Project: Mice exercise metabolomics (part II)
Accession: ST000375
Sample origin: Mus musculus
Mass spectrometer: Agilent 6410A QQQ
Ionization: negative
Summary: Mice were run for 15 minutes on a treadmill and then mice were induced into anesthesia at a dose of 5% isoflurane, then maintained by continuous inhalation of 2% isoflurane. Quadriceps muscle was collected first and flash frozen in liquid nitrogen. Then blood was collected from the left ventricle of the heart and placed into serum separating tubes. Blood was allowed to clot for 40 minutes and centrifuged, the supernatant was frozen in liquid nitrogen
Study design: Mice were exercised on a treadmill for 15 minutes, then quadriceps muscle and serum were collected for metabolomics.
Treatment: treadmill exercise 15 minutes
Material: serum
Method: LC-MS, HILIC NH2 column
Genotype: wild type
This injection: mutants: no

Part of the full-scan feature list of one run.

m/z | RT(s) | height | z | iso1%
748.484 | 513 | 1.1e4 | - | -
118.050 | 514 | 7.5e3 | - | -
735.475 | 514 | 4.9e3 | 2 | 78
174.088 | 516 | 1.2e4 | - | -
131.082 | 518 | 1.2e4 | 1 | 9
152.002 | 520 | 1.4e4 | 1 | 5
196.028 | 521 | 3.3e4 | 1 | 8
178.018 | 522 | 5.8e3 | 1 | 7
736.485 | 523 | 5.8e3 | 2 | 91
723.478 | 525 | 1.3e4 | 2 | 93
271.004 | 526 | 2.6e4 | 1 | 9
981.019 | 526 | 1.1e4 | - | -
286.978 | 527 | 6.3e3 | - | -
737.492 | 528 | 5.4e3 | - | -
710.470 | 530 | 5.1e3 | 2 | 80
127.052 | 533 | 2.0e4 | - | -
128.038 | 533 | 6.7e3 | - | -
145.063 | 534 | 2.2e5 | 1 | 7
125.001 | 535 | 1.9e4 | - | -
292.059 | 535 | 5.4e3 | - | -
724.485 | 537 | 1.5e4 | 2 | 75
203.021 | 539 | 5.1e3 | - | -
711.478 | 541 | 5.7e3 | - | -
181.967 | 542 | 4.6e3 | - | -
261.135 | 544 | 2.4e4 | 1 | 14
207.070 | 544 | 8.5e3 | - | -
711.980 | 544 | 4.4e3 | - | -
297.112 | 546 | 4.5e3 | 1 | 16
725.492 | 548 | 8.6e3 | 2 | 74
980.017 | 557 | 4.7e4 | - | -
248.973 | 559 | 6.1e3 | - | -
966.001 | 568 | 5.3e3 | - | -
249.039 | 572 | 1.0e4 | - | -
568.269 | 573 | 6.9e3 | 1 | 40
261.058 | 573 | 6.7e3 | 1 | 17
247.042 | 574 | 2.6e4 | - | -
154.063 | 579 | 5.2e4 | 1 | 9
131.047 | 583 | 1.9e4 | 1 | 6
202.054 | 583 | 8.1e3 | - | -
247.117 | 583 | 7.2e3 | - | -
309.082 | 584 | 5.2e3 | 1 | 24
298.991 | 586 | 7.5e3 | - | -
270.977 | 586 | 6.8e3 | 1 | 20
288.987 | 586 | 5.5e3 | - | -
114.025 | 587 | 6.6e3 | - | -
221.013 | 589 | 4.0e4 | 1 | 12
187.043 | 590 | 4.7e5 | 1 | 7
148.990 | 592 | 4.4e3 | - | -
186.046 | 593 | 1.0e5 | - | -
115.022 | 593 | 2.0e4 | 1 | 4
293.034 | 597 | 2.2e4 | 1 | 16
313.048 | 600 | 4.5e3 | 1 | 15
89.025 | 601 | 5.9e3 | - | -
201.039 | 603 | 2.3e4 | 1 | 10
386.112 | 603 | 5.0e3 | 1 | 15
517.193 | 604 | 1.3e4 | 1 | 27
166.099 | 604 | 1.3e4 | 1 | 9
239.116 | 605 | 9.0e5 | 1 | 12
479.237 | 605 | 1.6e5 | 1 | 24
351.128 | 605 | 1.9e4 | - | -
195.125 | 605 | 1.6e4 | 1 | 13
168.078 | 606 | 2.6e4 | 1 | 11
1010.027 | 606 | 2.4e4 | 1 | 26
1025.427 | 606 | 9.8e3 | 1 | 54
779.297 | 606 | 5.9e3 | 1 | 41
501.219 | 607 | 1.6e5 | 1 | 25
763.323 | 607 | 3.7e4 | 1 | 37
821.281 | 611 | 5.5e3 | 1 | 43
299.071 | 612 | 1.7e4 | 1 | 15
559.177 | 612 | 1.4e4 | 1 | 27
261.097 | 613 | 6.5e3 | 1 | 15
321.117 | 613 | 5.3e3 | 1 | 19
297.074 | 615 | 5.2e4 | 1 | 14
617.136 | 616 | 4.3e3 | - | -
355.032 | 619 | 8.4e3 | - | -
357.030 | 620 | 5.7e3 | - | -
218.104 | 623 | 5.0e4 | 1 | 11
254.081 | 623 | 4.2e3 | - | -
128.036 | 631 | 1.3e4 | 1 | 11
255.234 | 639 | 5.3e3 | - | -
175.044 | 640 | 9.2e3 | 1 | 19
146.047 | 646 | 6.0e3 | - | -
141.018 | 649 | 2.0e4 | 1 | 6
247.042 | 651 | 6.2e3 | - | -
173.106 | 652 | 4.3e3 | 1 | 17
59.015 | 653 | 5.4e3 | - | -
341.017 | 658 | 1.1e4 | - | -
285.057 | 660 | 2.0e4 | 1 | 13
305.040 | 660 | 7.5e3 | - | -
591.102 | 660 | 4.9e3 | 1 | 26
589.105 | 661 | 7.4e3 | - | -
531.147 | 662 | 2.7e4 | 1 | 24
307.103 | 662 | 1.7e4 | 1 | 18
495.170 | 662 | 4.8e3 | - | -
837.193 | 662 | 4.4e3 | 1 | 38
225.101 | 663 | 9.3e5 | 1 | 10
473.189 | 663 | 1.5e5 | 1 | 22
283.059 | 663 | 5.9e4 | 1 | 12
451.206 | 663 | 4.4e4 | 1 | 24
721.277 | 663 | 3.6e4 | 1 | 33
247.082 | 663 | 2.9e4 | 1 | 13
154.063 | 663 | 2.5e4 | 1 | 8
969.365 | 663 | 1.1e4 | 1 | 52
1027.323 | 663 | 5.3e3 | 1 | 49
181.110 | 664 | 2.3e4 | - | -
779.235 | 664 | 1.3e4 | 1 | 36
489.163 | 664 | 5.8e3 | 1 | 25
343.014 | 670 | 7.6e3 | - | -
207.075 | 672 | 5.4e3 | - | -
207.070 | 680 | 5.1e3 | - | -
135.031 | 697 | 6.9e3 | 1 | 9
208.935 | 711 | 5.8e3 | - | -
247.044 | 713 | 1.1e4 | - | -
980.017 | 714 | 6.3e4 | 1 | 22
966.000 | 714 | 1.1e4 | - | -
245.044 | 714 | 5.5e3 | - | -
247.051 | 719 | 1.2e4 | - | -
175.052 | 720 | 7.4e3 | 1 | 13
249.047 | 720 | 4.6e3 | - | -
175.045 | 725 | 7.4e3 | 1 | 15
286.062 | 725 | 5.3e3 | 1 | 14
248.974 | 726 | 4.2e3 | - | -
141.019 | 727 | 8.4e3 | 1 | 6
145.100 | 730 | 4.7e3 | - | -
673.482 | 732 | 4.7e3 | 1 | 46
151.028 | 735 | 3.8e4 | 1 | 8
669.459 | 735 | 1.3e4 | 1 | 42
966.001 | 736 | 7.3e3 | - | -
255.236 | 745 | 4.5e3 | - | -
647.465 | 745 | 4.4e3 | - | -
247.043 | 746 | 1.4e4 | - | -
290.090 | 746 | 5.5e3 | 1 | 19
195.053 | 747 | 9.5e3 | - | -
980.016 | 748 | 4.4e4 | - | -
255.235 | 755 | 4.8e3 | - | -
172.959 | 755 | 4.6e3 | - | -
208.936 | 756 | 6.5e3 | - | -
232.926 | 767 | 7.1e3 | - | -
208.936 | 768 | 8.1e3 | - | -
249.039 | 772 | 6.1e3 | 1 | 17
137.037 | 775 | 5.0e3 | - | -
286.913 | 778 | 5.2e3 | - | -
197.810 | 786 | 5.0e3 | - | -
232.925 | 787 | 6.2e3 | - | -
255.233 | 787 | 4.5e3 | - | -
132.032 | 792 | 5.6e4 | 1 | 5
167.023 | 798 | 1.6e4 | - | -
184.003 | 801 | 8.2e3 | 1 | 7
168.029 | 801 | 7.8e3 | 1 | 11
315.083 | 801 | 4.5e3 | - | -
146.048 | 802 | 1.8e5 | 1 | 6
128.037 | 802 | 1.9e4 | 1 | 7
204.006 | 802 | 7.0e3 | 1 | 9
331.058 | 802 | 6.0e3 | - | -
540.055 | 812 | 2.5e4 | 1 | 19
736.035 | 812 | 4.4e3 | 1 | 29
662.102 | 813 | 1.2e4 | 1 | 26
578.014 | 813 | 4.6e3 | 1 | 20
207.072 | 828 | 4.6e3 | - | -
621.336 | 844 | 5.2e3 | 1 | 33
154.919 | 879 | 6.0e3 | - | -
236.864 | 884 | 8.7e3 | - | -
59.016 | 888 | 4.9e3 | - | -
236.865 | 892 | 8.9e3 | - | -
207.072 | 892 | 5.1e3 | - | -
175.045 | 893 | 9.5e3 | - | -
154.918 | 900 | 6.3e3 | - | -
306.080 | 913 | 2.5e5 | 1 | 14
344.035 | 913 | 6.0e4 | 1 | 13
417.967 | 913 | 1.1e4 | - | -
272.092 | 913 | 1.1e4 | 1 | 13
328.060 | 913 | 7.6e3 | - | -
419.962 | 913 | 7.4e3 | 1 | 15
381.992 | 913 | 6.1e3 | 1 | 19
651.117 | 914 | 6.4e3 | 1 | 27
248.975 | 926 | 5.6e3 | - | -
431.230 | 927 | 2.2e4 | 1 | 25
417.214 | 928 | 1.1e4 | 1 | 24
403.198 | 929 | 5.9e3 | 1 | 22
255.235 | 937 | 4.6e3 | - | -
249.038 | 940 | 4.2e3 | - | -
247.044 | 946 | 9.3e3 | - | -
172.960 | 951 | 5.6e3 | - | -
175.046 | 953 | 8.4e3 | - | -
207.072 | 953 | 4.6e3 | - | -
174.043 | 955 | 1.8e4 | - | -
145.053 | 957 | 9.5e3 | 1 | 7
129.029 | 961 | 6.5e3 | - | -
613.145 | 961 | 4.3e3 | 1 | 31
207.080 | 962 | 4.4e3 | 1 | 17
133.025 | 965 | 7.3e4 | 1 | 5
137.039 | 966 | 5.1e4 | - | -
115.014 | 966 | 1.7e4 | - | -
119.029 | 966 | 1.2e4 | - | -
586.103 | 967 | 1.5e4 | 1 | 22
572.087 | 969 | 5.3e3 | 1 | 21
172.970 | 969 | 5.3e3 | - | -
175.053 | 971 | 7.5e3 | 1 | 13
357.097 | 973 | 6.2e3 | - | -
606.078 | 974 | 1.1e4 | 1 | 20
302.951 | 974 | 4.9e3 | - | -
207.076 | 974 | 4.5e3 | - | -
265.050 | 978 | 1.7e4 | - | -
171.072 | 981 | 9.7e3 | - | -
565.053 | 981 | 6.0e3 | 1 | 19
232.929 | 983 | 4.5e3 | - | -
134.919 | 984 | 7.4e3 | - | -
208.938 | 984 | 4.7e3 | 1 | 9
322.048 | 987 | 2.4e4 | - | -
255.235 | 987 | 4.2e3 | - | -
323.032 | 995 | 7.1e4 | 1 | 11
247.044 | 995 | 9.0e3 | 1 | 16
360.987 | 995 | 6.9e3 | 1 | 14
396.965 | 995 | 6.3e3 | - | -
207.072 | 996 | 4.8e3 | - | -
360.078 | 997 | 5.1e3 | - | -
361.077 | 998 | 4.1e4 | - | -
346.059 | 998 | 4.0e4 | 1 | 13
399.030 | 998 | 5.0e3 | - | -
384.013 | 998 | 4.4e3 | - | -
165.022 | 1001 | 8.3e3 | 1 | 13
172.962 | 1001 | 7.2e3 | - | -
121.033 | 1002 | 8.1e3 | 1 | 8
1078.893 | 1007 | 1.1e4 | - | -
1187.180 | 1008 | 7.7e3 | - | -
1187.273 | 1008 | 6.1e3 | - | -
1187.376 | 1008 | 4.8e3 | - | -
1190.875 | 1008 | 4.5e3 | - | -
996.011 | 1009 | 5.0e3 | - | -
306.078 | 1009 | 4.9e3 | 1 | 14
985.750 | 1010 | 2.7e4 | - | -
1183.379 | 1010 | 1.9e4 | - | -
1183.480 | 1010 | 1.5e4 | - | -
1079.155 | 1010 | 7.5e3 | - | -
1183.678 | 1010 | 7.1e3 | - | -
1075.445 | 1011 | 3.1e4 | - | -
909.815 | 1012 | 5.1e3 | - | -
1193.081 | 1013 | 5.9e3 | - | -
1193.170 | 1016 | 5.7e3 | - | -
1193.280 | 1016 | 4.6e3 | - | -
981.019 | 1018 | 9.3e3 | - | -
234.913 | 1019 | 5.3e3 | - | -
134.927 | 1022 | 5.5e3 | - | -
170.904 | 1033 | 4.5e3 | - | -
368.836 | 1034 | 1.2e4 | - | -
216.930 | 1037 | 1.0e4 | - | -
96.971 | 1038 | 1.7e4 | - | -
450.838 | 1038 | 4.9e3 | - | -
214.893 | 1039 | 9.2e3 | - | -
504.768 | 1040 | 5.4e3 | - | -
352.861 | 1041 | 5.0e3 | - | -
194.948 | 1043 | 5.4e4 | - | -
564.789 | 1043 | 1.4e4 | - | -
232.904 | 1044 | 4.5e4 | - | -
428.857 | 1044 | 1.7e4 | - | -
466.813 | 1044 | 1.6e4 | - | -
236.904 | 1044 | 1.3e4 | - | -
700.721 | 1044 | 7.2e3 | - | -
176.938 | 1045 | 4.4e4 | - | -
334.880 | 1045 | 8.6e3 | - | -
602.745 | 1045 | 6.5e3 | - | -
330.880 | 1046 | 3.7e4 | - | -
78.961 | 1046 | 7.7e3 | - | -
452.805 | 1046 | 4.6e3 | - | -
314.900 | 1048 | 8.3e3 | - | -
198.919 | 1049 | 4.6e3 | - | -
174.948 | 1050 | 2.3e4 | - | -
236.905 | 1051 | 1.2e4 | - | -
254.914 | 1051 | 1.0e4 | - | -
611.145 | 1058 | 4.3e4 | 1 | 27
558.065 | 1058 | 1.1e4 | 1 | 23
234.910 | 1059 | 7.3e3 | - | -
649.101 | 1059 | 5.7e3 | 1 | 32
305.066 | 1059 | 4.3e3 | - | -
362.052 | 1060 | 6.2e4 | 1 | 14
134.899 | 1061 | 1.2e4 | - | -
194.907 | 1061 | 7.0e3 | - | -
306.078 | 1061 | 6.5e3 | 1 | 14
134.896 | 1062 | 1.1e4 | 1 | 14
400.008 | 1062 | 5.5e3 | - | -
601.323 | 1063 | 5.2e3 | 1 | 45
172.960 | 1064 | 7.2e3 | 1 | 13
208.937 | 1066 | 7.1e3 | - | -
286.915 | 1067 | 5.9e3 | 1 | 18
247.044 | 1070 | 8.1e3 | 1 | 14
482.973 | 1076 | 1.0e4 | 1 | 15
458.929 | 1078 | 6.9e3 | 1 | 15
502.995 | 1080 | 1.1e4 | 1 | 22
405.001 | 1080 | 5.2e3 | - | -
831.017 | 1082 | 6.1e3 | 1 | 30
384.997 | 1083 | 7.3e4 | 1 | 14
420.973 | 1084 | 1.5e4 | - | -
422.965 | 1084 | 9.2e3 | - | -
445.017 | 1085 | 3.1e4 | 1 | 15
770.999 | 1085 | 1.1e4 | 1 | 27
407.004 | 1086 | 1.1e4 | - | -
806.977 | 1086 | 4.4e3 | - | -
558.065 | 1087 | 9.2e3 | 1 | 23
504.986 | 1087 | 4.9e3 | 1 | 23
1119.045 | 1088 | 1.7e4 | 1 | 43
1103.071 | 1088 | 8.4e3 | 1 | 45
733.043 | 1089 | 7.2e4 | 1 | 26
425.018 | 1089 | 3.3e4 | 1 | 20
717.069 | 1089 | 1.6e4 | 1 | 26
211.002 | 1089 | 8.7e3 | - | -
907.066 | 1089 | 4.2e3 | 2 | 66
347.041 | 1090 | 1.2e6 | 1 | 12
695.088 | 1090 | 4.7e5 | 1 | 24
1081.090 | 1090 | 6.4e4 | 1 | 39
135.033 | 1090 | 1.5e4 | 1 | 8
369.023 | 1090 | 1.5e4 | - | -
1065.115 | 1090 | 1.3e4 | 1 | 42
755.041 | 1090 | 9.6e3 | 1 | 34
267.075 | 1090 | 8.2e3 | - | -
1062.110 | 1090 | 5.3e3 | 2 | 71
1043.134 | 1091 | 1.1e5 | 1 | 36
651.131 | 1092 | 5.6e4 | 1 | 25
303.084 | 1093 | 3.5e4 | 1 | 15
285.075 | 1093 | 1.6e4 | - | -
637.114 | 1093 | 6.0e3 | 1 | 21
289.068 | 1094 | 1.5e4 | - | -
271.058 | 1094 | 7.6e3 | - | -
404.998 | 1094 | 4.9e3 | - | -
210.933 | 1102 | 4.2e3 | - | -
175.045 | 1107 | 8.8e3 | - | -
232.927 | 1108 | 1.1e4 | - | -
247.044 | 1109 | 7.9e3 | 1 | 15
208.937 | 1110 | 9.5e3 | - | -
286.914 | 1111 | 7.2e3 | - | -
191.023 | 1120 | 2.5e5 | 1 | 7
197.042 | 1120 | 4.7e4 | - | -
294.996 | 1120 | 1.6e4 | 1 | 14
111.012 | 1120 | 1.6e4 | 1 | 11
116.028 | 1121 | 6.4e3 | - | -
411.079 | 1121 | 4.5e3 | - | -
129.022 | 1128 | 9.4e3 | 1 | 6
173.010 | 1128 | 7.1e3 | - | -
955.972 | 1129 | 1.5e4 | - | -
154.951 | 1140 | 5.6e3 | - | -
247.046 | 1142 | 7.0e3 | - | -
247.043 | 1144 | 7.3e3 | - | -
175.044 | 1144 | 7.2e3 | - | -
172.960 | 1147 | 1.1e4 | - | -
286.914 | 1147 | 8.8e3 | - | -
957.970 | 1148 | 5.5e3 | 1 | 22
208.937 | 1150 | 1.1e4 | - | -
232.927 | 1151 | 1.5e4 | - | -
154.948 | 1151 | 5.5e3 | - | -
175.054 | 1157 | 7.5e3 | 1 | 16
247.052 | 1157 | 6.5e3 | - | -
210.940 | 1159 | 5.5e3 | 1 | 14
207.074 | 1161 | 5.0e3 | - | -
426.024 | 1166 | 9.5e4 | 1 | 15
448.007 | 1166 | 5.3e3 | 1 | 14
463.981 | 1167 | 1.3e4 | 1 | 14
208.939 | 1186 | 1.3e4 | - | -
154.952 | 1186 | 6.0e3 | - | -
247.043 | 1188 | 5.8e3 | - | -
172.963 | 1189 | 1.2e4 | - | -
286.916 | 1189 | 1.1e4 | - | -
175.048 | 1193 | 7.3e3 | - | -
210.933 | 1196 | 6.2e3 | - | -
208.937 | 1205 | 1.5e4 | - | -
154.950 | 1206 | 7.2e3 | - | -
207.072 | 1208 | 5.3e3 | 1 | 20
210.934 | 1209 | 6.8e3 | - | -
232.927 | 1216 | 2.0e4 | - | -
175.046 | 1221 | 8.5e3 | - | -
258.924 | 1222 | 4.2e3 | - | -
247.044 | 1238 | 4.4e3 | - | -
288.912 | 1247 | 6.3e3 | - | -
286.914 | 1256 | 1.3e4 | - | -
175.047 | 1259 | 8.4e3 | - | -
232.927 | 1260 | 2.2e4 | - | -
286.918 | 1268 | 1.2e4 | - | -
210.935 | 1268 | 8.1e3 | - | -
208.938 | 1270 | 1.5e4 | - | -
336.901 | 1270 | 4.2e3 | - | -
288.916 | 1271 | 5.8e3 | - | -
154.954 | 1274 | 8.0e3 | - | -
175.045 | 1283 | 8.2e3 | - | -
286.916 | 1291 | 1.2e4 | - | -
336.900 | 1293 | 4.8e3 | - | -
258.924 | 1296 | 5.2e3 | - | -
286.914 | 1298 | 1.2e4 | 1 | 17
258.927 | 1324 | 6.1e3 | - | -
175.048 | 1327 | 9.8e3 | - | -
232.927 | 1343 | 1.9e4 | - | -
207.073 | 1343 | 5.8e3 | - | -
258.928 | 1345 | 6.1e3 | - | -
210.939 | 1345 | 6.0e3 | - | -
207.076 | 1346 | 5.1e3 | - | -
154.954 | 1348 | 8.8e3 | - | -
175.046 | 1353 | 9.8e3 | - | -
232.927 | 1359 | 1.8e4 | - | -
208.940 | 1371 | 1.2e4 | - | -
172.963 | 1375 | 2.1e4 | - | -
286.917 | 1377 | 1.1e4 | - | -
312.911 | 1378 | 4.2e3 | 1 | 23
232.930 | 1379 | 1.9e4 | 1 | 17
